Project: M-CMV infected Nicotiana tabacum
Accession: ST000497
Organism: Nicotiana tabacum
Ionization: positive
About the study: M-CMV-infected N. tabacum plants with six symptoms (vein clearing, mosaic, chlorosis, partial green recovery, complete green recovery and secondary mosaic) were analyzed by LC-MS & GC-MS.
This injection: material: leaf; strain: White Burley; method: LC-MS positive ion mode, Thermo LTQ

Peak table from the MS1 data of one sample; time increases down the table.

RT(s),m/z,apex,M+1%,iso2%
323,310.3,1.8e5,26,20
323,288.4,1.5e5,-,-
324,699.6,9.1e5,46,-
324,694.2,6.1e5,29,9
324,295.3,2.3e5,-,-
325,289.3,4.7e6,27,4
325,635.2,2.4e6,41,8
325,559.6,5.2e5,-,-
325,634.5,3.3e5,-,-
325,577.5,1.7e5,37,-
325,576.9,1.7e5,-,-
325,960.4,1.6e5,49,15
325,633.6,1.6e5,-,-
325,645.2,1.5e5,-,-
325,880.1,9.0e4,-,-
325,559.0,8.5e4,-,-
325,302.6,8.4e4,-,-
325,329.4,1.6e6,21,4
325,271.3,1.4e6,20,7
325,306.1,6.7e5,19,-
325,323.3,3.8e5,-,-
325,397.1,8.4e4,-,-
325,324.0,3.3e6,19,3
325,632.5,1.3e5,-,-
325,630.4,8.0e4,-,-
326,304.1,1.4e6,18,-
326,309.3,2.1e5,-,-
327,537.6,3.5e5,26,-
327,532.2,2.8e5,30,-
328,937.8,2.9e5,56,21
328,932.4,1.3e5,54,17
328,701.6,1.8e5,38,-
328,336.2,9.2e4,-,-
329,322.2,1.1e5,-,-
329,321.3,8.9e4,-,-
329,289.3,3.1e6,22,3
329,635.2,2.1e6,54,8
329,306.1,1.8e6,19,2
329,329.4,1.7e6,19,2
329,271.3,1.3e6,18,3
329,634.6,7.0e5,-,-
329,559.6,2.9e5,47,-
329,305.4,2.6e5,-,-
329,577.5,2.4e5,31,-
329,303.3,1.8e5,-,-
329,325.3,8.9e4,-,-
330,799.8,1.8e5,58,-
330,520.5,1.5e5,32,12
330,542.5,1.2e5,-,-
331,745.7,1.9e5,39,19
331,318.3,1.1e5,31,-
331,379.2,3.4e5,22,-
331,654.2,2.0e5,-,-
332,758.7,6.3e5,42,15
332,780.7,4.1e5,57,14
332,324.2,3.2e5,-,-
332,723.7,2.4e5,42,13
332,316.3,1.2e5,-,-
332,847.8,1.5e5,77,-
332,323.5,1.5e5,-,-
332,781.7,1.3e5,43,-
333,520.5,8.8e4,-,-
333,769.7,5.2e5,52,12
333,764.4,1.6e5,48,-
335,320.2,3.0e5,31,-
335,325.4,3.0e5,22,-
336,95.6,1.2e5,-,-
336,885.7,3.4e5,55,-
336,329.4,1.1e5,-,-
336,717.7,1.4e5,38,-
336,332.3,1.3e5,33,27
336,758.1,8.6e4,-,-
337,907.7,2.1e5,51,-
337,259.3,1.6e5,14,-
337,327.2,1.4e5,16,-
337,544.5,1.2e5,38,-
337,880.3,9.1e4,51,-
337,337.4,8.6e4,-,-
337,86.8,5.2e5,-,-
337,518.5,4.1e5,-,-
337,90.9,3.1e5,-,-
337,122.8,2.0e5,-,-
337,721.8,1.9e5,45,25
337,159.0,1.2e5,-,-
337,909.7,1.1e5,-,-
337,351.4,8.8e4,27,-
337,308.1,8.4e4,-,-
338,496.6,3.5e5,28,9
338,372.2,1.3e5,33,-
338,377.4,1.0e5,29,-
339,959.8,3.8e5,54,20
339,444.3,3.0e5,26,8
339,954.4,1.4e5,51,26
340,96.1,2.9e5,-,-
340,536.2,1.8e5,50,-
342,785.7,1.1e5,44,-
342,888.7,1.0e5,-,-
343,601.5,1.5e5,31,13
343,256.4,2.9e5,21,-
343,829.7,1.8e5,54,-
343,915.9,1.4e5,47,28
343,305.5,1.3e5,-,-
343,311.4,1.3e5,22,-
343,910.7,9.8e4,46,-
343,278.5,8.4e4,-,-
344,306.1,4.1e5,24,-
344,289.3,1.4e5,24,-
344,271.3,1.1e5,-,-
344,357.4,8.2e4,31,11
346,282.3,2.2e5,17,-
346,771.9,1.1e5,-,-
346,347.5,2.8e5,-,-
346,948.7,1.5e5,48,21
346,614.3,1.5e5,37,-
346,634.0,8.4e4,62,29
346,348.2,6.9e6,19,3
346,683.0,6.5e6,16,6
346,353.4,2.7e6,23,2
346,331.3,3.7e5,24,-
346,772.4,2.5e5,36,17
346,421.2,9.8e4,29,10
346,630.5,8.1e4,27,-
348,777.8,3.8e5,-,-
350,778.8,2.0e5,48,16
350,548.2,8.8e4,34,-
350,756.7,2.8e5,44,15
351,941.8,3.3e5,56,19
351,771.8,1.5e5,-,-
351,936.4,8.6e4,58,-
352,782.7,1.3e5,62,-
352,813.8,3.0e5,42,14
355,804.8,9.9e4,-,-
356,599.4,2.9e5,38,13
356,551.6,2.7e5,49,12
356,568.5,1.7e5,48,14
356,811.7,2.0e5,49,-
357,803.8,2.0e5,-,-
357,805.9,8.0e4,-,-
357,680.3,9.9e4,42,23
358,806.8,3.2e5,54,23
358,784.7,2.1e5,58,28
358,381.5,1.2e5,-,-
358,663.7,9.2e4,50,25
358,284.4,2.7e5,19,6
358,939.8,1.9e5,-,-
360,792.5,6.0e5,45,11
360,940.9,9.8e4,-,-
360,797.8,9.5e5,48,15
360,391.2,4.6e5,25,9
360,413.4,1.3e5,24,10
360,791.9,1.2e5,-,-
361,608.4,1.1e5,-,-
361,388.1,1.3e5,24,-
362,738.9,8.7e6,-,-
362,376.3,6.7e6,20,3
362,359.3,3.1e5,23,-
362,736.8,1.7e5,-,-
362,733.9,9.4e4,-,-
362,381.5,2.4e6,19,3
362,740.3,2.4e6,26,4
364,775.8,1.3e5,37,20
364,700.5,3.0e5,43,15
365,593.6,2.3e5,35,11
365,161.0,9.2e4,-,-
365,699.9,8.2e4,-,-
366,417.5,8.2e5,22,7
366,801.9,2.3e5,-,-
367,395.3,1.8e7,24,4
367,811.2,1.6e7,37,13
367,804.9,1.5e7,-,-
367,412.1,1.1e6,26,2
367,411.3,6.2e5,-,-
367,826.8,3.3e5,55,-
367,805.4,3.3e7,-,-
367,807.2,7.8e6,-,-
367,810.1,2.3e6,-,-
367,411.8,2.0e6,14,1
367,410.1,3.4e5,-,-
367,801.2,1.7e5,-,-
367,408.9,1.4e5,-,-
367,825.6,1.2e5,-,-
368,800.8,1.2e5,-,-
368,802.5,4.6e5,-,-
369,589.5,1.8e5,47,-
369,95.9,1.7e5,-,-
369,612.3,1.0e5,-,-
369,607.8,1.7e5,-,-
369,613.7,1.1e5,49,23
370,608.5,1.3e6,37,18
371,967.9,1.9e5,57,25
371,962.5,1.3e5,45,16
372,96.1,1.7e5,-,-
372,803.8,8.6e4,-,-
372,634.5,4.1e5,38,14
373,798.4,1.7e5,54,23
373,699.8,1.2e5,-,-
373,409.2,1.5e5,29,-
374,931.8,4.0e5,53,20
374,700.5,3.4e5,47,-
374,926.4,3.2e5,54,18
375,160.9,1.4e5,-,-
375,764.4,1.1e5,60,-
375,769.6,9.6e4,44,16
377,768.4,1.2e5,-,-
377,186.8,1.1e5,-,-
378,880.2,1.4e5,39,-
379,86.9,2.1e5,-,-
380,96.7,3.0e6,4,-
380,95.5,2.1e5,-,-
380,198.9,1.1e5,-,-
380,93.0,1.1e5,-,-
382,105.8,9.2e4,-,-
383,96.0,5.7e5,-,-
385,195.8,3.3e5,-,-
388,115.9,2.1e5,-,-
388,198.0,1.2e5,-,-
388,180.1,9.8e4,-,-
391,96.1,7.0e5,-,-
391,195.2,9.7e4,-,-
401,96.1,2.8e5,-,-
